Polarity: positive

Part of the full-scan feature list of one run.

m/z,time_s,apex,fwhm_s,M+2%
245.878,690,4.5e1,5,-
186.981,691,7.0e1,43,-
478.299,691,5.4e1,4,-
140.995,693,8.7e1,5,-
142.989,693,4.6e1,17,-
149.022,693,4.0e1,5,-
397.380,694,8.7e1,8,-
702.317,695,4.4e1,11,-
245.883,695,3.9e1,7,-
140.996,697,7.9e1,7,-
701.312,698,9.6e1,15,-
140.991,698,8.9e1,5,-
511.230,699,9.6e1,16,-
425.191,699,9.2e1,41,-
641.440,699,1.4e2,7,-
614.414,699,7.2e1,11,-
700.310,700,5.9e1,8,-
426.191,701,5.2e1,16,-
520.339,701,6.1e1,11,-
642.442,701,5.3e1,9,-
149.024,701,5.2e1,30,-
595.404,701,4.1e1,10,-
154.967,702,5.9e1,75,-
425.694,702,5.6e1,32,-
141.979,703,4.7e1,4,-
245.881,703,4.7e1,21,-
512.228,704,7.0e1,17,-
615.416,704,4.4e1,7,-
641.445,705,1.0e2,7,-
520.231,706,4.3e1,24,-
655.271,706,3.9e1,7,-
100.960,706,4.4e1,14,-
133.974,707,5.5e1,6,-
757.459,707,5.0e1,10,-
139.988,708,8.7e1,215,-
642.445,708,4.3e1,12,-
101.507,708,1.1e2,518,-
700.307,708,5.4e1,6,-
669.284,709,4.1e1,11,-
454.290,709,1.1e2,20,-
149.024,709,4.9e1,13,-
140.988,711,1.0e2,5,-
425.689,712,4.3e1,7,-
757.443,712,4.9e1,7,-
426.195,712,4.1e1,4,-
142.989,712,3.9e1,14,-
496.342,713,1.3e2,8,-
815.458,713,5.0e1,6,-
100.958,713,4.2e1,20,-
112.517,713,4.2e1,5,-
497.334,713,4.2e1,5,-
701.303,713,7.0e1,7,-
427.706,713,4.9e1,8,-
595.400,714,6.1e1,5,-
793.487,714,5.4e1,4,-
813.418,714,5.0e1,13,-
417.185,714,1.2e2,20,-
792.483,714,5.9e1,12,-
831.404,714,5.4e1,5,-
426.188,714,4.3e1,7,-
775.462,715,1.6e2,33,-
797.444,715,1.2e2,14,-
599.427,715,9.2e1,10,-
877.391,715,4.8e1,7,-
469.276,715,4.2e1,3,-
427.206,715,1.1e2,18,-
501.354,715,5.2e1,14,-
815.440,715,4.7e1,4,-
417.688,716,7.5e1,9,-
731.399,716,5.1e1,9,-
501.345,716,4.9e1,5,-
833.430,716,4.1e1,4,-
349.128,717,6.2e1,14,-
616.428,717,5.1e1,7,-
813.429,717,4.9e1,5,-
719.292,717,4.6e1,11,-
464.202,717,3.8e1,10,-
483.256,717,1.0e2,15,-
776.469,717,7.8e1,18,-
581.413,717,4.1e1,11,-
349.134,718,5.9e1,4,-
655.271,719,4.9e1,3,-
140.949,719,4.0e1,8,-
793.490,719,4.3e1,6,-
671.278,720,5.1e1,9,-
512.228,720,4.4e1,4,-
673.291,721,1.1e2,7,-
511.232,721,5.6e1,5,-
426.192,721,4.7e1,10,-
571.462,721,4.8e1,6,-
141.982,721,3.8e1,7,-
469.273,722,4.3e1,9,-
617.423,723,4.4e1,9,-
689.289,724,6.7e1,8,-
600.433,724,4.3e1,11,-
522.751,724,5.6e1,5,-
655.274,725,6.0e1,4,-
501.352,725,4.6e1,2,-
417.690,725,4.6e1,7,-
511.227,726,6.9e1,4,-
